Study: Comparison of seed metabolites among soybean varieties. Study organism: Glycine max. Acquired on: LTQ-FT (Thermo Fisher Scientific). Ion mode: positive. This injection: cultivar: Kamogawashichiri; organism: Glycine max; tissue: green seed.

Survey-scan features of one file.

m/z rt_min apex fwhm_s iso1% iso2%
716.559 35.14 5.3e3 129 - -
784.536 35.14 4.4e3 22 - -
784.334 35.14 3.2e3 59 - -
785.333 35.14 2.7e3 34 - -
392.272 35.14 2.6e3 42 - -
1143.302 35.14 2.4e3 23 - -
980.223 35.14 2.4e3 49 121 -
715.538 35.14 1.9e3 16 - -
981.377 35.14 1.8e3 14 - -
810.441 35.14 1.8e3 26 91 -
609.229 35.14 1.8e3 36 - -
773.373 35.19 5.0e3 38 - -
540.948 35.19 3.5e3 48 - -
784.312 35.19 3.0e3 32 82 -
773.066 35.19 2.8e3 35 116 -
378.029 35.19 2.5e3 196 - -
785.068 35.19 2.4e3 86 - -
773.467 35.19 2.1e3 21 - -
376.024 35.19 2.1e3 19 - -
773.088 35.19 2.1e3 134 - -
380.024 35.19 1.6e3 12 - -
784.596 35.23 4.7e3 38 99 -
774.352 35.23 3.4e3 25 - -
980.376 35.23 3.3e3 68 97 -
784.890 35.23 2.8e3 42 - -
1119.691 35.23 2.6e3 59 - -
773.323 35.23 2.6e3 30 - -
784.997 35.27 5.6e3 34 - -
715.522 35.27 3.1e3 146 - -
1287.909 35.31 4.2e3 30 132 -
539.620 35.31 3.6e3 34 - -
1124.681 35.31 3.5e3 34 - -
215.850 35.31 2.9e3 30 - -
966.219 35.31 2.7e3 16 128 -
784.836 35.31 2.3e3 35 - -
966.152 35.31 2.2e3 58 114 -
981.478 35.31 2.2e3 31 - -
773.122 35.31 2.0e3 28 - -
378.039 35.34 3.3e3 20 - -
377.041 35.34 2.5e3 32 - -
980.845 35.34 2.1e3 76 - -
378.048 35.34 1.7e3 21 - -
1190.310 35.38 3.7e3 16 - -
378.015 35.38 2.7e3 41 - -
381.036 35.38 1.7e3 37 - -
1118.597 35.38 1.6e3 39 - -
1142.350 35.42 6.4e3 9 - -
715.591 35.42 3.0e3 56 - -
446.746 35.45 7.1e3 15 27 -
446.760 35.45 5.3e3 15 - -
743.438 35.45 5.0e3 9 - -
963.050 35.45 4.3e3 20 74 -
447.249 35.45 3.0e3 18 - -
446.719 35.45 2.8e3 9 - -
1203.810 35.45 2.8e3 13 - -
446.712 35.45 2.5e3 9 59 -
894.609 35.45 1.9e3 13 - -
1141.948 35.49 7.1e3 13 - -
1189.806 35.49 6.4e3 18 - -
1189.555 35.49 4.7e3 22 103 -
761.448 35.49 3.8e3 11 - -
446.990 35.49 3.5e3 11 - -
359.750 35.49 3.0e3 32 - -
893.912 35.49 2.9e3 13 - -
446.983 35.49 2.9e3 9 - -
773.723 35.49 2.0e3 39 - -
893.257 35.49 1.8e3 18 194 -
963.651 35.53 8.4e3 15 - -
893.237 35.53 1.8e3 13 - -
951.847 35.56 2.9e3 18 - -
1101.530 35.56 1.7e3 35 - -
784.596 35.60 5.5e3 54 - -
1141.747 35.60 4.4e3 18 - -
357.267 35.60 1.7e3 21 - -
380.038 35.60 1.4e3 21 - -
785.580 35.60 1.4e3 9 - -
485.287 35.64 3.7e3 25 - -
784.375 35.64 3.4e3 51 - -
715.575 35.64 3.2e3 89 - -
1307.262 35.64 2.5e3 20 - -
376.019 35.64 2.4e3 104 - -
967.002 35.64 2.2e3 50 - -
773.667 35.64 2.0e3 59 - -
980.160 35.64 1.9e3 14 - -
1104.703 35.64 1.6e3 22 - -
774.349 35.68 3.9e3 17 - -
784.935 35.68 3.8e3 22 - -
784.533 35.68 3.3e3 21 - -
773.592 35.68 3.2e3 26 - -
304.634 35.68 1.9e3 55 - -
981.478 35.68 1.9e3 38 - -
1119.820 35.68 1.5e3 45 - -
774.154 35.72 5.0e3 17 - -
1306.923 35.72 3.4e3 14 77 -
1494.516 35.72 3.0e3 17 - -
1118.650 35.72 2.7e3 31 - -
715.487 35.72 1.9e3 98 - -
784.618 35.72 1.6e3 31 - -
785.313 35.76 2.3e3 17 - -
392.466 35.76 2.3e3 19 - -
981.128 35.76 2.0e3 62 - -
810.461 35.76 1.4e3 23 - -
683.464 35.80 2.6e3 19 - -
966.873 35.80 2.3e3 50 - -
773.467 35.80 1.9e3 47 - -
811.377 35.80 1.4e3 47 - -
386.670 35.80 1.2e3 26 - -
540.612 35.84 4.5e3 52 - -
967.690 35.84 3.8e3 19 - -
981.100 35.84 1.7e3 17 - -
773.689 35.84 1.7e3 65 - -
609.241 35.84 1.6e3 26 - -
785.089 35.84 1.5e3 17 - -
980.558 35.84 1.2e3 14 - -
967.435 35.88 5.3e3 59 - -
551.410 35.88 2.5e3 12 - -
785.377 35.88 2.4e3 33 - -
981.160 35.88 2.4e3 46 - -
541.282 35.88 2.2e3 12 - -
784.490 35.88 2.0e3 62 - -
773.066 35.88 1.8e3 107 - -
966.556 35.88 1.7e3 14 - -
966.305 35.88 1.6e3 36 - -
981.379 35.88 1.6e3 31 - -
679.391 35.92 5.2e3 10 - -
696.417 35.92 5.0e3 12 - -
784.396 35.92 1.9e3 86 - -
715.538 35.92 1.8e3 39 - -
714.572 35.96 3.8e3 63 - -
784.535 35.96 3.5e3 17 - -
392.367 35.96 2.7e3 17 - -
772.907 35.96 2.3e3 21 - -
551.853 35.96 1.7e3 31 - -
773.614 35.96 1.5e3 26 - -
785.178 36.00 3.3e3 77 - -
980.910 36.00 2.5e3 17 - -
785.046 36.00 1.2e3 31 - -
784.311 36.04 2.4e3 48 - -
980.223 36.04 2.1e3 24 - -
1119.647 36.04 1.5e3 21 - -
1140.580 36.04 1.4e3 24 - -
784.851 36.04 1.3e3 19 - -
785.015 36.04 1.2e3 67 - -
773.393 36.08 3.8e3 45 - -
784.913 36.08 3.2e3 56 - -
1288.919 36.08 2.9e3 12 - -
810.874 36.08 2.0e3 186 - -
785.068 36.08 2.0e3 58 - -
773.212 36.08 1.5e3 31 - -
965.974 36.08 1.4e3 36 - -
610.259 36.08 1.3e3 39 - -
357.267 36.08 1.1e3 39 - -
714.519 36.12 6.2e3 137 - -
1030.470 36.12 2.7e3 17 - -
967.223 36.12 1.8e3 17 - -
738.458 36.12 1.1e3 17 - -
378.040 36.16 3.4e3 19 - -
772.971 36.16 2.4e3 36 - -
980.658 36.16 2.2e3 39 - -
1139.704 36.16 1.1e3 12 - -
376.053 36.16 8.9e2 24 - -
608.393 36.20 2.1e3 36 - -
810.961 36.20 1.6e3 32 - -
784.290 36.20 1.0e3 17 - -
1102.530 36.20 9.5e2 14 - -
392.479 36.20 8.7e2 22 - -
1143.301 36.24 2.0e3 38 - -
980.810 36.24 1.3e3 26 - -
707.415 36.24 1.3e3 22 - -
907.506 36.28 4.3e3 15 - -
1288.241 36.28 3.3e3 43 - -
774.350 36.28 2.2e3 26 - -
824.979 36.28 2.0e3 22 - -
392.372 36.28 2.0e3 63 - -
980.594 36.28 1.5e3 39 - -
392.271 36.28 1.5e3 39 - -
981.503 36.28 1.5e3 26 - -
980.565 36.28 1.1e3 17 - -
965.894 36.28 9.5e2 12 - -
784.734 36.31 4.1e3 34 - -
784.533 36.31 3.8e3 35 - -
1030.719 36.31 2.8e3 17 - -
1146.757 36.31 1.9e3 27 - -
967.684 36.31 1.9e3 12 - -
966.054 36.31 1.7e3 39 - -
380.023 36.31 1.4e3 181 - -
378.050 36.31 9.6e2 10 - -
377.041 36.36 2.4e3 15 - -
784.690 36.36 2.1e3 63 - -
786.602 36.36 1.9e3 39 - -
980.907 36.40 2.6e3 24 - -
1030.970 36.40 2.5e3 29 - -
1118.635 36.40 2.2e3 52 - -
966.224 36.40 2.1e3 72 - -
609.229 36.40 1.9e3 64 - -
707.396 36.40 1.1e3 54 - -
773.574 36.44 2.2e3 50 - -
811.919 36.44 2.0e3 39 - -
785.313 36.44 1.9e3 39 - -
981.347 36.44 9.5e2 17 - -
